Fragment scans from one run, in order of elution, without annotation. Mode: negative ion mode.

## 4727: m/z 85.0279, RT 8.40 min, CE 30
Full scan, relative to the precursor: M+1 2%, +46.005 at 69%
strong (>30%): 55.0175 74.2464

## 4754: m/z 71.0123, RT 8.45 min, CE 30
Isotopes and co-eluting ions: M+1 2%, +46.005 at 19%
strong (>30%): 71.0123
medium (5-30%): 52.5409

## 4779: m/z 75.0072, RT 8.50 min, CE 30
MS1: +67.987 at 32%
strong (>30%): 75.0071
medium (5-30%): 56.2612 72.2658
weak (<5%): 51.8730 59.0707 60.0618 66.9265

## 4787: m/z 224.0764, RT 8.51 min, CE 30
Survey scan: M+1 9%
strong (>30%): 83.2642 88.3697 100.0200 144.4410 201.0287

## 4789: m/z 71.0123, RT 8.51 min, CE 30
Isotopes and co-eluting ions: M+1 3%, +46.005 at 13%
strong (>30%): 71.0123
medium (5-30%): 63.0670

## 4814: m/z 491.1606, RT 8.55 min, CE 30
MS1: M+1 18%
strong (>30%): 149.0440
medium (5-30%): 131.0334
weak (<5%): 59.0123 75.0070

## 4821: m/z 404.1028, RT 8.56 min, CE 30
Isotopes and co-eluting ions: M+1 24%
strong (>30%): 61.9868
weak (<5%): 53.3457 393.4441

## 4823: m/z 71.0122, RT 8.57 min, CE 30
strong (>30%): 71.0123
medium (5-30%): 50.1089 55.4236 57.1178 66.6417

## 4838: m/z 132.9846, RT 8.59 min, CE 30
strong (>30%): 71.0122 115.0020
medium (5-30%): 72.9914 89.0228

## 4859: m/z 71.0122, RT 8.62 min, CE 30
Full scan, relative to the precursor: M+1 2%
strong (>30%): 71.0123
medium (5-30%): 51.8994

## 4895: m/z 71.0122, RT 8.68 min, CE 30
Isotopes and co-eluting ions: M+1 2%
strong (>30%): 71.0122
medium (5-30%): 60.6119

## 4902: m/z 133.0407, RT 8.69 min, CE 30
strong (>30%): 71.0123 115.0020
medium (5-30%): 72.9915 89.0226

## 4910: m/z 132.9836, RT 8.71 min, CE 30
strong (>30%): 71.0123 115.0020
medium (5-30%): 72.9915 89.0227

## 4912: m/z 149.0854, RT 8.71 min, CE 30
strong (>30%): 56.3333 76.1348 123.7878 129.2941 130.0691 139.7182 149.0856

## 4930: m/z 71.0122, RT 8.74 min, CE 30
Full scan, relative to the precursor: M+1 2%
strong (>30%): 71.0124
medium (5-30%): 55.2950

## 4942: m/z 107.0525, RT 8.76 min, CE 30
strong (>30%): 73.0137 75.0295 107.0526
medium (5-30%): 71.2802
weak (<5%): 54.2977

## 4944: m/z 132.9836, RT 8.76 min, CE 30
strong (>30%): 71.0123 115.0021
medium (5-30%): 72.9915 89.0226

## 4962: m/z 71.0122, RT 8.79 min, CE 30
strong (>30%): 71.0122
medium (5-30%): 53.0313 57.7493 59.2810

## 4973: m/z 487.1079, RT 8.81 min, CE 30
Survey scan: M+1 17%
strong (>30%): 133.0126
medium (5-30%): 57.6513 79.4065 115.0023 180.6190 241.6670 275.6151 322.6683

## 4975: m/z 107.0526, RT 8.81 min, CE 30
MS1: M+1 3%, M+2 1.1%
strong (>30%): 73.0138 75.0294 107.0525

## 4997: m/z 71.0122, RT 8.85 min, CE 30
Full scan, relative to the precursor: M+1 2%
strong (>30%): 71.0123

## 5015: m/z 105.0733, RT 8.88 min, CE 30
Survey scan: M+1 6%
strong (>30%): 105.0732
medium (5-30%): 65.5632

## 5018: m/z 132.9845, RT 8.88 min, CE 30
strong (>30%): 71.0122 115.0021
medium (5-30%): 72.9914 89.0228

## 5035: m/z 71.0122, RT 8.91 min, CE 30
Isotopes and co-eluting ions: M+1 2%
strong (>30%): 71.0121
medium (5-30%): 50.3361

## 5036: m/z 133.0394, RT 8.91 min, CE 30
strong (>30%): 71.0123 115.0021
medium (5-30%): 72.9915 89.0229

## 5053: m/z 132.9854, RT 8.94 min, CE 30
strong (>30%): 71.0122 115.0020
medium (5-30%): 72.9915 89.0228

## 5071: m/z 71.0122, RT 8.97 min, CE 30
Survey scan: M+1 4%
strong (>30%): 71.0123
medium (5-30%): 55.6861 58.1668 59.7057

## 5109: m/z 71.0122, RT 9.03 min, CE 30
strong (>30%): 71.0123
medium (5-30%): 50.2214 57.0273 59.6952 67.9562

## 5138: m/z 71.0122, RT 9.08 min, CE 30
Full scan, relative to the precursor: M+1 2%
strong (>30%): 71.0123
medium (5-30%): 57.2490

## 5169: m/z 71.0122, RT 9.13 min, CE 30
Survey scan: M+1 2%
strong (>30%): 71.0121
medium (5-30%): 54.1819 56.6403 64.0061

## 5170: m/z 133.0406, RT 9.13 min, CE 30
strong (>30%): 71.0123 115.0020
medium (5-30%): 72.9915 89.0230

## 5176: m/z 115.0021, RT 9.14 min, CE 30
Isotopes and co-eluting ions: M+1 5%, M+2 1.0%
strong (>30%): 71.0123
medium (5-30%): 115.0021

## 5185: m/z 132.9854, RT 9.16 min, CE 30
strong (>30%): 71.0123 115.0020
medium (5-30%): 72.9915 89.0229

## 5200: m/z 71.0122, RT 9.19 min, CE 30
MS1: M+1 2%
strong (>30%): 71.0124
medium (5-30%): 51.0753

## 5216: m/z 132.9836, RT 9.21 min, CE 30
strong (>30%): 71.0123 115.0021
medium (5-30%): 72.9916 89.0231

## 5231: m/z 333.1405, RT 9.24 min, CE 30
strong (>30%): 333.0619 333.1392
medium (5-30%): 332.9804 438.7206 972.3401 1123.8202 1222.5536 1644.6464 3550.9365
weak (<5%): 696.3469

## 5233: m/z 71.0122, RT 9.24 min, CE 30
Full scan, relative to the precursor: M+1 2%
strong (>30%): 71.0123

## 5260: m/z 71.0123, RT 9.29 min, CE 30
strong (>30%): 71.0123
medium (5-30%): 60.3766 64.4077 64.7006

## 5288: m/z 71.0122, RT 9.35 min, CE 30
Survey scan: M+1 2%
strong (>30%): 54.2900 71.0122

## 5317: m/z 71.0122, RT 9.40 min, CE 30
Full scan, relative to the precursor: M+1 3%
strong (>30%): 71.0121
medium (5-30%): 62.6087

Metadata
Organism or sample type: Homo sapiens
MS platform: Thermo Q Exactive Plus Orbitrap
Sample: method: HILIC, negative mode; material: jejunum lumen supernatant; time: time point 5; factor: Time point 5
Data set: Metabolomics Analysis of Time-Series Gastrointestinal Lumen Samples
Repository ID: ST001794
